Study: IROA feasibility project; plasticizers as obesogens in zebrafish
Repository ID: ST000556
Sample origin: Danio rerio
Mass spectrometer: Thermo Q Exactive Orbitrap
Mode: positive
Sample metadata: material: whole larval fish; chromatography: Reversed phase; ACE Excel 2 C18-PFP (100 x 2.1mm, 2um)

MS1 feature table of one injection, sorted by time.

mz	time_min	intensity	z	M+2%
329.156	7.73	9.3e4	1	-
195.968	7.73	4.2e4	-	-
91.524	7.74	1.1e5	-	-
239.088	7.74	4.3e4	-	-
146.155	7.74	4.6e4	-	-
111.117	7.75	1.0e5	-	-
281.135	7.75	7.0e4	-	-
157.086	7.76	5.0e4	-	-
223.093	7.76	5.0e4	-	-
179.068	7.76	4.8e4	-	-
145.086	7.77	5.9e4	-	-
83.037	7.77	5.9e4	-	-
119.001	7.78	6.1e4	-	-
70.514	7.78	4.7e4	-	-
199.987	7.78	2.6e5	1	-
82.022	7.78	1.4e5	-	-
102.008	7.78	3.7e4	-	-
243.182	7.79	1.4e5	2	-
294.190	7.79	4.4e4	2	-
253.140	7.79	8.3e4	-	-
77.999	7.79	5.2e4	-	-
218.984	7.80	5.0e4	-	-
70.514	7.80	4.7e4	-	-
83.037	7.80	6.6e4	-	-
239.125	7.80	4.2e4	-	-
250.126	7.82	1.7e5	1	-
240.133	7.82	7.4e4	-	-
204.138	7.82	4.8e4	-	-
257.140	7.82	3.7e4	-	-
402.231	7.83	4.0e4	-	-
224.127	7.83	3.9e4	-	-
127.075	7.84	1.0e5	-	-
99.014	7.85	1.0e5	-	-
143.070	7.86	8.8e4	-	-
125.059	7.86	7.5e4	-	-
141.044	7.86	6.4e4	-	-
129.536	7.86	4.6e4	-	-
437.236	7.86	4.5e4	-	-
432.280	7.86	2.2e5	1	5
83.536	7.86	9.3e4	-	-
102.009	7.86	4.8e4	-	-
415.252	7.86	4.7e4	-	-
267.120	7.87	2.6e5	1	-
227.128	7.87	1.1e5	1	-
297.129	7.87	8.4e4	1	-
96.526	7.87	4.9e4	-	-
283.093	7.87	4.3e4	-	-
155.154	7.87	1.4e5	1	-
221.170	7.87	3.7e4	-	-
204.122	7.88	2.3e5	1	-
225.052	7.88	5.6e4	-	-
154.052	7.88	3.8e4	-	-
109.065	7.88	3.8e4	-	-
91.524	7.88	1.2e5	-	-
232.154	7.88	9.2e4	1	-
187.097	7.88	6.0e4	-	-
337.088	7.88	3.9e4	-	-
208.133	7.89	4.8e4	-	-
201.124	7.89	4.3e4	-	-
357.130	7.89	3.8e4	-	-
159.557	7.90	1.5e5	2	-
341.157	7.90	7.8e4	1	-
223.093	7.90	6.2e4	-	-
177.567	7.90	5.0e4	-	-
99.504	7.90	4.0e4	-	-
108.518	7.90	3.9e4	-	-
197.100	7.90	1.3e5	-	-
281.136	7.90	9.1e4	1	-
183.101	7.90	9.1e4	-	-
171.065	7.90	6.3e4	-	-
323.085	7.90	6.0e4	-	-
108.536	7.90	5.8e4	-	-
258.107	7.90	3.9e4	-	-
77.999	7.90	6.1e4	-	-
109.022	7.91	9.2e4	-	-
309.130	7.91	7.4e4	1	-
239.125	7.91	7.2e4	-	-
186.019	7.91	6.5e4	-	-
195.088	7.91	4.2e4	-	-
88.076	7.92	1.2e5	-	-
119.013	7.93	6.0e4	-	-
90.549	7.94	9.0e4	-	-
70.514	7.94	4.2e4	-	-
114.073	7.94	1.8e5	-	-
220.116	7.94	1.6e5	1	-
173.081	7.94	8.9e4	-	-
155.070	7.94	3.8e4	-	-
90.506	7.95	8.4e4	-	-
73.532	7.95	7.0e4	-	-
83.536	7.97	9.4e4	-	-
225.109	7.97	5.9e4	-	-
89.507	7.97	2.0e5	-	-
309.130	7.98	6.4e4	-	-
245.137	7.98	5.4e4	-	-
267.120	7.98	2.7e5	1	-
337.088	7.98	7.2e4	-	-
102.062	7.98	5.1e4	-	-
283.093	7.98	3.8e4	-	-
211.094	7.98	7.2e4	-	-
130.509	7.98	4.8e4	-	-
83.517	7.99	5.5e4	-	-
476.305	7.99	1.4e5	1	-
251.088	8.00	4.7e4	1	-
90.503	8.01	9.4e4	-	-
225.072	8.01	4.3e4	-	-
297.129	8.01	3.9e4	-	-
149.023	8.03	2.7e5	1	-
267.120	8.03	2.4e5	-	-
227.128	8.03	1.4e5	1	-
128.107	8.03	1.0e5	-	-
271.114	8.03	9.7e4	-	-
262.165	8.03	5.2e4	-	-
283.093	8.03	4.1e4	-	-
177.100	8.03	2.1e5	1	-
200.175	8.03	8.4e4	-	-
73.532	8.03	5.9e4	-	-
115.075	8.03	1.0e5	-	-
167.033	8.03	1.0e5	1	-
144.020	8.03	8.1e4	-	-
86.060	8.03	4.3e4	-	-
99.044	8.04	9.6e4	-	-
70.514	8.04	4.1e4	-	-
229.146	8.04	1.6e5	1	-
157.085	8.04	9.7e4	-	-
182.107	8.04	7.3e4	-	-
212.119	8.04	4.5e4	-	-
239.088	8.05	1.1e5	1	-
234.133	8.05	3.9e4	-	-
83.517	8.05	6.0e4	-	-
77.999	8.05	5.9e4	-	-
111.522	8.07	6.3e4	-	-
215.126	8.07	3.9e4	-	-
297.166	8.07	3.8e4	-	-
185.080	8.07	6.4e4	-	-
309.130	8.08	9.1e4	1	-
90.507	8.08	5.8e4	-	-
253.140	8.08	8.3e4	1	-
97.534	8.08	4.8e4	-	-
166.117	8.09	4.8e4	-	-
271.115	8.10	1.8e5	1	-
269.135	8.10	1.3e5	1	-
287.088	8.10	5.1e4	-	-
91.524	8.10	1.2e5	-	-
97.534	8.10	3.7e4	-	-
520.332	8.11	8.1e4	1	-
253.104	8.11	6.6e4	-	-
102.062	8.11	5.7e4	-	-
102.008	8.11	4.7e4	-	-
173.081	8.11	8.7e4	-	-
127.112	8.11	7.6e4	-	-
155.070	8.11	4.0e4	-	-
147.100	8.12	7.2e4	-	-
109.101	8.12	6.8e4	-	-
172.106	8.12	5.4e4	-	-
111.541	8.12	2.4e5	-	-
152.108	8.12	2.0e5	-	-
108.536	8.12	1.2e5	-	-
226.127	8.12	1.2e5	-	-
229.130	8.12	1.1e5	-	-
297.129	8.12	9.5e4	-	-
75.030	8.12	8.4e4	-	-
183.575	8.12	6.9e4	-	-
341.158	8.12	6.6e4	-	-
172.067	8.12	4.9e4	-	-
99.504	8.12	4.7e4	-	-
239.089	8.12	4.5e4	-	-
145.085	8.12	4.2e4	-	-
179.566	8.12	4.1e4	-	-
285.130	8.12	3.9e4	-	-
174.110	8.13	2.4e5	-	-
76.030	8.13	1.7e5	-	-
171.089	8.13	1.7e5	-	-
176.126	8.13	1.6e5	1	-
281.135	8.13	1.5e5	1	-
174.570	8.13	1.1e5	-	-
182.108	8.13	7.1e4	-	-
312.085	8.13	6.5e4	-	-
144.081	8.13	6.5e4	-	-
170.561	8.13	5.0e4	2	-
91.542	8.13	4.5e4	-	-
106.539	8.13	3.9e4	-	-
183.141	8.13	2.9e5	-	-
230.138	8.13	1.7e5	-	-
163.062	8.13	9.0e4	-	-
345.130	8.13	6.1e4	-	-
152.102	8.13	5.0e4	-	-
108.518	8.13	5.0e4	-	-
199.136	8.13	4.4e4	-	-
178.106	8.13	4.1e4	-	-
101.527	8.13	2.2e5	-	-
97.029	8.13	4.5e4	-	-
99.557	8.13	4.1e4	-	-
99.526	8.13	3.8e4	-	-
269.171	8.14	4.4e4	-	-
190.122	8.14	4.0e4	-	-
234.133	8.15	5.2e4	-	-
316.212	8.15	4.2e4	-	-
199.095	8.15	3.9e4	-	-
330.204	8.16	8.7e4	1	-
70.514	8.16	4.9e4	-	-
90.548	8.16	1.0e5	-	-
191.068	8.16	6.0e4	-	-
144.021	8.16	4.2e4	-	-
169.086	8.17	2.4e5	1	-
283.115	8.17	1.8e5	1	-
83.536	8.18	8.2e4	-	-
244.128	8.18	5.1e4	-	-
256.129	8.18	2.4e5	-	-
248.111	8.18	1.1e5	1	-
309.130	8.19	7.8e4	1	-
274.140	8.19	7.7e4	-	-
166.086	8.19	6.3e4	-	-
82.022	8.19	1.7e5	-	-
83.517	8.19	6.0e4	-	-
267.120	8.20	2.6e5	1	-
83.037	8.20	5.2e4	-	-
245.137	8.20	4.9e4	-	-
283.094	8.20	4.1e4	-	-
195.099	8.20	4.1e4	-	-
262.165	8.20	5.8e4	-	-
90.506	8.20	5.7e4	-	-
564.360	8.21	4.7e4	1	-
83.536	8.22	9.7e4	-	-
278.159	8.22	4.7e4	-	-
223.093	8.22	4.4e4	-	-
211.094	8.22	3.1e5	1	-
329.156	8.22	1.2e5	1	-
90.503	8.22	9.3e4	-	-
73.532	8.22	7.4e4	-	-
201.112	8.22	4.3e4	-	-
91.524	8.23	1.1e5	-	-
341.157	8.23	5.2e4	-	-
182.160	8.23	3.9e4	-	-
269.135	8.24	2.1e5	1	-
83.037	8.24	6.6e4	-	-
102.062	8.24	5.7e4	-	-
210.110	8.24	4.9e4	-	-
170.118	8.24	1.4e5	1	-
188.128	8.25	1.2e5	-	-
129.091	8.25	5.1e4	-	-
178.117	8.26	8.2e4	-	-
234.132	8.26	6.1e4	-	-
253.104	8.26	4.8e4	-	-
242.149	8.26	1.2e5	-	-
99.014	8.26	8.9e4	-	-
313.162	8.27	1.1e5	1	-
299.089	8.27	8.2e4	1	-
168.065	8.28	1.3e5	1	-
295.114	8.28	1.1e5	1	-
265.104	8.28	1.4e5	1	-
110.522	8.28	1.3e5	-	-
227.128	8.29	4.5e4	-	-
297.130	8.29	4.8e4	-	-
70.514	8.29	4.7e4	-	-
202.144	8.30	9.8e4	-	-
73.532	8.30	6.7e4	-	-
271.151	8.30	4.0e4	-	-
102.008	8.31	5.4e4	-	-
281.100	8.32	5.9e4	1	-
102.063	8.32	5.2e4	-	-
89.507	8.33	1.9e5	-	-
91.524	8.33	1.2e5	-	-
90.549	8.33	9.6e4	-	-
231.153	8.33	7.5e4	-	-
230.150	8.33	6.5e4	-	-
96.526	8.33	5.0e4	-	-
90.507	8.34	5.6e4	-	-
231.122	8.34	5.1e4	-	-
287.088	8.34	8.8e4	1	-
111.522	8.34	5.8e4	-	-
192.102	8.35	1.6e5	1	-
236.110	8.35	6.0e4	-	-
137.132	8.36	1.5e5	1	-
244.128	8.36	1.3e5	-	-
313.162	8.36	1.0e5	1	-
213.111	8.36	5.6e4	-	-
83.517	8.36	7.2e4	-	-
193.973	8.36	3.7e4	-	-
283.151	8.36	8.7e4	1	-
309.130	8.37	9.3e4	1	-
269.135	8.38	1.1e5	-	-
311.146	8.38	4.1e4	-	-
83.517	8.39	8.0e4	-	-
169.122	8.39	7.3e4	-	-
151.112	8.39	6.0e4	-	-
255.943	8.39	4.3e4	-	-
209.115	8.39	1.5e5	1	-
265.104	8.39	1.1e5	1	-
278.159	8.39	7.2e4	-	-
152.947	8.39	6.0e4	-	-
143.070	8.39	4.1e4	-	-
283.115	8.40	1.2e5	1	-
335.222	8.40	5.0e4	-	-
299.089	8.40	4.8e4	-	-
290.159	8.40	1.4e5	1	-
311.088	8.40	1.4e5	1	-
235.094	8.40	9.7e4	1	-
273.133	8.40	5.6e4	-	-
162.008	8.40	4.8e4	-	-
227.128	8.40	3.9e4	-	-
283.151	8.42	5.4e4	-	-
208.116	8.42	5.1e4	-	-
197.070	8.42	4.5e4	-	-
220.116	8.42	1.2e5	1	-
273.167	8.43	1.6e5	1	-
251.184	8.43	1.5e5	1	-
216.133	8.43	1.1e5	-	-
187.097	8.43	5.5e4	-	-
228.133	8.43	1.8e5	-	-
168.109	8.43	9.7e4	2	-
180.080	8.43	5.0e4	-	-
191.089	8.43	3.8e4	-	-
99.044	8.43	3.8e4	-	-
102.008	8.43	5.5e4	-	-
150.127	8.43	4.9e4	-	-
172.133	8.43	4.5e4	-	-
181.122	8.43	4.4e4	-	-
287.088	8.44	1.2e5	1	-
297.130	8.44	4.8e4	-	-
244.128	8.44	2.1e5	-	-
232.122	8.44	1.0e5	-	-
236.110	8.44	9.8e4	-	-
199.107	8.44	6.4e4	-	-
236.130	8.45	1.3e5	-	-
353.155	8.45	5.6e4	1	-
179.109	8.46	2.1e5	-	-
109.101	8.46	8.9e4	-	-
341.157	8.46	4.9e4	-	-
171.089	8.47	3.8e4	-	-
90.506	8.47	5.7e4	-	-
169.086	8.48	1.8e5	1	-
128.107	8.48	5.2e4	-	-
357.235	8.48	4.4e4	-	-
236.110	8.49	9.0e4	-	-
102.062	8.49	6.0e4	-	-
387.198	8.49	4.0e4	-	-
70.028	8.50	3.6e4	-	-
292.174	8.50	7.1e4	-	-
89.043	8.50	4.3e4	-	-
459.255	8.50	1.3e5	1	-
385.219	8.50	1.2e5	1	-
117.500	8.50	1.0e5	-	-
170.034	8.50	9.6e4	-	-
207.158	8.50	8.7e4	-	-
129.509	8.50	6.6e4	-	-
331.080	8.50	4.9e4	-	-
157.061	8.50	4.1e4	-	-
354.095	8.50	3.6e4	-	-
147.018	8.51	3.1e5	-	-
138.514	8.51	3.0e5	-	-
313.070	8.51	2.9e5	1	-
305.030	8.51	1.8e5	1	-
257.008	8.51	1.8e5	-	-
153.018	8.51	1.7e5	-	-
126.505	8.51	1.7e5	-	-
278.159	8.51	1.5e5	-	-
228.990	8.51	1.3e5	-	-
405.081	8.51	1.2e5	1	-
489.170	8.51	1.2e5	1	-
135.042	8.51	1.1e5	-	-
285.521	8.51	1.1e5	-	-
318.049	8.51	1.0e5	-	-
141.532	8.51	1.0e5	-	-
272.054	8.51	9.7e4	-	-
140.010	8.51	9.1e4	-	-
136.531	8.51	8.9e4	-	-
738.227	8.51	8.8e4	1	-
229.141	8.51	8.5e4	-	-
254.045	8.51	7.4e4	-	-
278.060	8.51	7.3e4	-	-
107.013	8.51	6.9e4	-	-
108.494	8.51	6.4e4	-	-
70.028	8.51	5.9e4	-	-
511.151	8.51	5.6e4	-	-
363.237	8.51	4.6e4	-	-
243.123	8.51	3.8e4	-	-
148.039	8.51	3.6e4	-	-
175.013	8.51	2.9e5	2	-
505.132	8.51	1.9e5	1	-
130.024	8.51	1.7e5	-	-
190.002	8.51	1.4e5	-	-
125.023	8.51	1.4e5	-	-
158.526	8.51	1.2e5	-	-
738.218	8.51	7.1e4	1	-
231.028	8.51	6.2e4	-	-
121.019	8.51	6.0e4	-	-
201.050	8.51	5.9e4	-	-
276.951	8.51	5.1e4	-	-
108.536	8.51	5.0e4	-	-
114.018	8.51	4.9e4	-	-
113.528	8.51	3.7e4	-	-
135.510	8.51	3.7e4	-	-
143.106	8.51	6.3e4	-	-
527.113	8.51	4.3e4	-	-
217.997	8.51	4.3e4	-	-
104.523	8.51	3.7e4	-	-
260.149	8.52	5.7e4	-	-
169.049	8.52	3.8e4	-	-
306.190	8.52	1.7e5	1	-
90.506	8.53	5.4e4	-	-
